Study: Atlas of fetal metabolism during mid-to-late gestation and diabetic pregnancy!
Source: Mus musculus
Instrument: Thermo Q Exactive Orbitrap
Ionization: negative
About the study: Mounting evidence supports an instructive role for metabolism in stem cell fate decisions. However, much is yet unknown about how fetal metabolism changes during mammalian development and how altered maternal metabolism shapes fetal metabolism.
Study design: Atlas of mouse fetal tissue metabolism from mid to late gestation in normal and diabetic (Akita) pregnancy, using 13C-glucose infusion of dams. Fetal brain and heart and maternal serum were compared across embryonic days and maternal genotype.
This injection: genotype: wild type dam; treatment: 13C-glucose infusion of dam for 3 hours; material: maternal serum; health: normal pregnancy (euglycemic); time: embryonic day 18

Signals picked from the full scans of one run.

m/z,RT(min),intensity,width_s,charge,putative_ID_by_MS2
329.0885,8.00,9.8e5,34,1,
164.0313,8.00,8.3e5,34,2,
291.1322,8.00,8.2e5,37,1,
478.0694,8.00,7.7e5,18,2,
163.9533,8.00,7.7e5,21,2,
291.0689,8.00,6.8e5,31,-,
497.0422,8.00,5.9e5,22,-,
157.5215,8.00,5.2e5,22,-,
313.0665,8.00,5.1e5,31,-,
643.5888,8.00,4.9e5,18,1,
313.0517,8.05,1.1e8,24,1,
627.1102,8.05,2.8e6,19,1,
291.0244,8.05,7.7e5,34,-,
155.9997,8.05,5.3e5,18,2,
291.2101,8.05,5.0e5,19,-,
174.0869,8.11,2.1e6,22,1,
313.1987,8.11,6.7e5,24,1,
131.0810,8.11,6.7e5,22,1,
313.1080,8.11,5.9e5,25,-,
312.9092,8.11,5.3e5,24,-,
343.9933,8.16,3.5e6,22,1,
174.0393,8.16,4.5e5,25,-,
129.0177,8.21,1.0e6,9,-,
315.0402,8.26,6.2e6,44,1,
352.9954,8.26,2.1e6,22,-,
351.9958,8.26,1.6e6,22,-,
354.9919,8.26,1.1e6,22,1,
353.9934,8.26,6.6e5,22,-,
175.9933,8.26,6.0e5,19,-,
171.0048,8.31,6.8e5,22,-,
347.9991,8.36,1.6e6,22,-,
233.0767,8.36,1.1e6,25,1,
274.1035,8.36,6.2e5,22,1,
173.4953,8.36,3.9e5,22,2,
347.0015,8.42,1.7e6,22,-,
348.9961,8.42,5.1e5,22,1,
172.9964,8.42,3.8e5,22,-,
191.0183,8.47,6.3e6,31,1,
147.0283,8.47,4.5e6,28,1,
129.0177,8.47,2.7e6,28,1,
209.0289,8.47,2.2e6,28,1,
401.0555,8.47,6.2e5,22,1,
239.0154,8.52,9.4e5,25,1,
117.0177,8.57,8.4e5,22,1,
160.0236,8.68,5.1e5,19,1,
140.0102,8.73,4.3e5,23,-,
96.9680,8.79,3.4e6,10,-,
145.0126,8.79,1.3e6,20,1,
193.0339,8.79,5.2e5,29,1,
307.0060,8.90,4.8e5,20,-,
288.9956,8.90,4.1e5,20,1,
96.9680,8.95,2.6e7,13,1,
194.9450,9.01,1.6e7,23,1,
292.9223,9.01,9.2e6,23,1,
133.0126,9.01,5.0e6,10,-,
176.9344,9.01,3.5e6,23,-,
78.9575,9.01,2.3e6,17,-,
390.8987,9.01,1.9e6,20,-,
610.7969,9.01,6.5e5,23,1,
179.0546,9.01,5.3e5,26,1,
488.8750,9.01,4.2e5,20,-,
96.9782,9.01,3.9e5,26,-,
512.8202,9.06,1.1e6,23,1,
115.0020,9.06,7.0e5,13,1,
412.8804,9.06,6.8e5,32,-,
190.0342,9.12,3.0e6,23,1,
288.0115,9.12,5.9e5,20,1,
334.8782,9.12,5.0e5,36,1,
314.9041,9.12,4.4e5,42,-,
133.0126,9.17,1.1e7,19,1,
96.9680,9.22,2.4e7,32,-,
254.9122,9.22,5.6e5,42,-,
207.0133,9.44,5.2e6,23,1,
152.9847,9.44,9.1e5,19,1,
411.0280,9.44,5.7e5,49,-,
135.0283,9.49,7.7e6,25,1,
166.0527,9.49,7.2e5,51,-,
425.0793,9.54,6.6e5,16,1,
431.0147,9.54,4.2e5,19,-,
145.0364,9.60,2.4e7,10,-,
389.0585,9.60,8.9e6,44,1,
353.0091,9.60,2.6e6,25,1,
123.0415,9.65,1.3e7,9,1,
329.0288,9.65,2.5e6,28,1,
290.9460,9.65,1.8e6,25,1,
291.0173,9.65,1.2e6,16,1,
176.0001,9.65,1.0e6,25,-,
88.0377,9.65,5.0e5,16,-,
291.0937,9.70,2.0e7,19,1,
291.0706,9.70,1.5e7,12,-,
291.0988,9.70,6.4e6,31,1,
291.1037,9.70,2.8e6,31,-,
164.0100,9.70,1.4e6,25,2,
145.0551,9.70,8.5e5,21,-,
116.0337,9.70,4.2e5,21,-,
231.0608,9.70,3.9e5,21,-,
291.0820,9.75,6.6e8,25,1,
145.0365,9.75,7.8e7,18,1,
583.1718,9.75,2.3e7,21,1,C20H31N4O16-
145.5381,9.75,8.2e6,21,1,
143.0809,9.75,2.7e6,21,1,
427.9634,9.75,1.9e6,34,1,
123.5432,9.75,1.8e6,18,-,
187.0709,9.75,1.8e6,25,1,
203.0659,9.75,1.8e6,21,1,
72.7706,9.75,1.7e6,25,-,
247.0923,9.75,1.0e6,25,1,
627.0881,9.75,8.2e5,25,1,
114.0544,9.75,8.1e5,21,-,
272.0641,9.75,7.8e5,21,-,
273.0720,9.75,7.8e5,28,1,
101.0466,9.75,7.1e5,21,-,
173.0915,9.75,4.9e5,25,-,
621.1179,9.75,4.8e5,25,1,
230.9955,9.75,4.6e5,28,-,
201.0866,9.75,4.4e5,18,-,
88.0384,9.75,4.2e5,28,-,
291.1331,9.81,4.4e6,31,1,
291.1420,9.81,1.2e6,31,-,
313.0636,9.81,1.0e6,44,1,
343.9932,9.81,6.2e5,34,-,
144.9913,9.81,4.5e5,22,-,
222.4830,9.81,4.4e5,28,-,
720.0532,9.81,4.3e5,28,1,
523.0855,9.81,3.9e5,28,-,
291.0328,9.86,3.1e6,21,1,
291.2181,9.86,2.6e6,18,-,
145.0191,9.86,4.6e5,18,-,
291.1227,9.90,4.4e5,28,-,
291.0938,9.96,1.2e7,12,-,
290.9542,9.96,2.6e6,31,-,
209.0288,10.01,7.5e5,22,1,
605.1543,10.12,9.1e5,25,1,
254.9805,10.17,2.8e6,26,1,
94.9790,10.17,1.6e6,74,-,
88.9864,10.17,6.1e5,23,1,
389.0491,10.28,2.2e7,32,1,
194.9260,10.39,3.2e7,22,1,
216.9080,10.39,1.5e6,28,-,
195.9255,10.39,4.9e5,22,-,
314.8756,10.39,4.9e5,25,-,
174.9358,10.39,4.5e5,22,-,
96.9585,10.44,2.4e7,22,1,
508.9970,10.49,5.5e5,32,1,
173.0076,10.54,3.9e6,22,1,
129.0177,10.54,1.3e6,16,1,
288.9861,10.65,1.1e6,16,1,
411.0304,10.65,4.9e5,41,1,
191.0182,10.70,5.5e7,25,1,
111.0072,10.70,1.6e6,25,1,
194.0284,10.70,1.5e6,25,1,
294.9921,10.70,6.4e5,22,1,
191.0478,10.76,5.5e5,13,1,
190.9476,10.76,5.4e5,25,1,
213.0003,10.91,4.0e5,33,1,
166.0528,11.08,8.5e5,65,-,
166.0528,11.49,9.6e5,21,-,
166.0529,11.90,9.9e5,24,-,
94.9791,11.96,1.5e6,41,-,
145.0967,12.01,1.1e7,23,1,
313.1847,12.01,7.8e5,27,1,
185.0893,12.01,7.0e5,27,1,
265.0562,12.01,6.1e5,30,1,
319.0622,12.01,4.9e5,30,1,
116.9270,12.07,6.0e5,67,-,
94.9791,12.46,1.5e6,23,-,
173.1029,12.51,6.9e6,30,1,
195.0850,12.51,9.0e5,37,1,
131.0810,12.51,5.1e5,27,1,
369.1965,12.51,4.5e5,27,1,C12H26N8NaO4-
166.0529,12.79,9.1e5,23,-,
166.0529,13.13,9.8e5,21,-,
238.8906,13.77,6.7e5,31,-,
318.8567,13.95,5.1e5,28,-,
94.9791,14.60,1.6e6,136,-,
166.0529,14.60,1.0e6,88,-,
94.9791,14.89,1.6e6,11,-,
172.9565,14.95,7.2e5,109,-,
94.9915,15.42,5.1e5,46,-,
94.9915,15.60,5.3e5,14,-,
100.9841,15.89,1.3e6,49,-,
100.9840,16.17,1.5e7,10,-,
122.9295,16.33,7.8e5,16,-,
100.9568,16.33,5.5e5,16,-,
82.9731,16.33,4.5e5,13,-,
122.9809,16.39,9.6e5,29,-,
188.8684,16.39,6.5e5,19,-,
665.7757,16.39,5.8e5,29,-,
188.9067,16.39,5.3e5,16,-,
228.8397,16.39,5.1e5,22,-,
685.7707,16.39,4.0e5,32,-,
312.9130,16.43,9.8e6,25,1,
171.9589,16.43,6.0e6,25,1,
277.9236,16.43,2.6e6,25,1,
145.9819,16.43,2.1e6,35,-,
268.9234,16.43,1.7e6,25,-,
824.7221,16.43,1.7e6,25,1,
96.9866,16.43,1.3e6,22,-,
356.9026,16.43,1.1e6,25,-,
718.7580,16.43,9.6e5,29,1,
